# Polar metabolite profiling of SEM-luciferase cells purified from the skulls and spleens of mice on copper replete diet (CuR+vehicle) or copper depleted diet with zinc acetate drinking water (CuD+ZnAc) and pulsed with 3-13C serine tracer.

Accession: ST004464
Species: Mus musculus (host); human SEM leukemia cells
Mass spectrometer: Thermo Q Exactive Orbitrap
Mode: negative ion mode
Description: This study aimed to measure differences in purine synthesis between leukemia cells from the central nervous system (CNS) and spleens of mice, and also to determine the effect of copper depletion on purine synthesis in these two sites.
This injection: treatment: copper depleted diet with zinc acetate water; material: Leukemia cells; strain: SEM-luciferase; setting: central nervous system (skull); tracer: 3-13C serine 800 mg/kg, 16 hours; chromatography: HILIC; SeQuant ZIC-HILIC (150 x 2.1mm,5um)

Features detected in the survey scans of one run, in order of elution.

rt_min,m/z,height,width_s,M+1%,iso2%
13.64,679.092,1.2e5,12,-,-
13.66,233.031,1.4e5,74,-,-
13.66,217.072,1.3e5,74,-,-
13.66,447.943,1.3e5,8,-,-
13.68,435.080,4.7e5,47,24,-
13.68,227.020,3.2e5,19,-,-
13.68,273.062,1.5e5,19,-,-
13.69,331.032,3.5e5,61,-,-
13.69,197.010,2.6e5,30,-,-
13.69,291.073,1.5e5,17,-,-
13.71,461.994,1.8e5,17,-,-
13.73,125.900,2.4e5,8,-,-
13.75,197.978,2.5e5,19,-,-
13.75,170.996,1.4e5,42,-,-
13.77,96.970,2.1e6,10,-,-
13.81,134.048,2.7e6,93,-,-
13.81,175.017,1.8e5,42,-,-
13.81,229.036,1.1e5,44,-,-
13.83,185.091,2.3e5,20,-,-
13.83,197.979,1.9e5,25,-,-
13.85,153.113,2.6e5,22,-,-
13.85,203.057,2.1e5,81,-,-
13.85,313.187,1.8e5,21,-,-
13.85,175.019,1.7e5,51,-,-
13.85,319.065,1.2e5,15,-,-
13.87,287.041,1.2e5,24,-,-
13.89,154.063,1.2e5,81,-,-
13.91,112.988,5.6e5,11,-,-
13.91,259.010,2.4e5,16,-,-
13.91,153.991,1.3e5,119,-,-
13.91,317.016,1.3e5,23,-,-
13.93,101.025,3.4e6,31,-,-
13.93,210.973,2.8e5,58,-,-
13.95,273.026,3.3e5,42,-,-
13.95,125.900,2.4e5,15,-,-
13.97,271.010,1.5e5,26,-,-
13.99,124.008,2.2e5,15,-,-
13.99,382.967,1.6e5,26,-,-
13.99,238.021,1.3e5,174,-,-
14.01,80.965,1.6e6,29,-,-
14.01,126.056,2.9e5,70,-,-
14.01,228.994,1.5e5,69,-,-
14.01,193.062,1.1e5,13,-,-
14.01,531.978,1.1e5,28,-,-
14.02,127.004,1.8e6,21,-,-
14.02,285.026,2.5e5,22,-,-
14.02,128.041,1.1e5,9,-,-
14.04,319.014,1.6e5,23,-,-
14.04,171.988,1.3e5,29,-,-
14.04,169.099,1.1e5,11,-,-
14.06,101.025,3.1e6,8,-,-
14.06,112.988,5.1e5,12,-,-
14.06,333.048,4.5e5,26,19,-
14.06,125.900,3.0e5,12,-,-
14.06,349.043,2.0e5,15,-,-
14.12,96.970,2.2e6,22,-,-
14.20,442.934,3.8e5,21,-,-
14.20,125.900,2.2e5,14,-,-
14.20,315.037,1.1e5,27,-,-
14.22,226.997,4.2e5,92,-,-
14.22,541.069,1.2e5,21,-,-
14.24,431.049,1.6e5,22,-,-
14.26,129.020,4.1e6,7,-,-
14.28,112.988,5.0e5,12,-,-
14.28,154.051,1.6e5,37,-,-
14.28,391.182,1.1e5,16,-,-
14.30,174.102,1.7e5,23,-,-
14.30,211.061,1.2e5,22,-,-
14.32,505.979,4.3e5,15,24,-
14.32,369.200,2.6e5,19,-,-
14.32,197.978,2.0e5,51,-,-
14.34,131.083,2.3e6,23,6,-
14.34,195.087,8.0e5,24,8,-
14.34,178.060,3.0e5,22,-,-
14.34,252.486,2.4e5,13,-,-
14.35,183.113,1.7e6,23,-,-
14.35,127.004,1.5e6,34,-,-
14.35,156.078,3.1e5,19,-,-
14.35,235.079,2.4e5,29,-,-
14.35,205.095,1.3e5,27,-,-
14.35,293.054,1.2e5,29,-,-
14.35,163.041,1.1e5,51,-,-
14.37,138.094,3.0e5,23,-,-
14.41,116.929,1.6e6,14,-,-
14.41,274.951,2.2e5,67,-,-
14.43,129.020,4.0e6,15,-,-
14.43,194.906,2.2e6,147,-,-
14.43,80.965,1.5e6,14,-,-
14.43,134.895,5.6e5,64,-,-
14.43,112.988,4.9e5,9,-,-
14.43,125.900,1.8e5,5,-,-
14.43,301.052,1.3e5,31,-,-
14.45,105.020,1.3e6,55,-,-
14.45,254.982,6.9e5,15,-,-
14.45,195.906,3.8e5,62,-,-
14.45,117.929,2.2e5,81,-,-
14.47,277.057,2.3e5,20,-,-
14.47,196.977,1.3e5,19,-,-
14.47,196.904,1.2e5,67,-,-
14.49,259.047,2.1e5,22,-,-
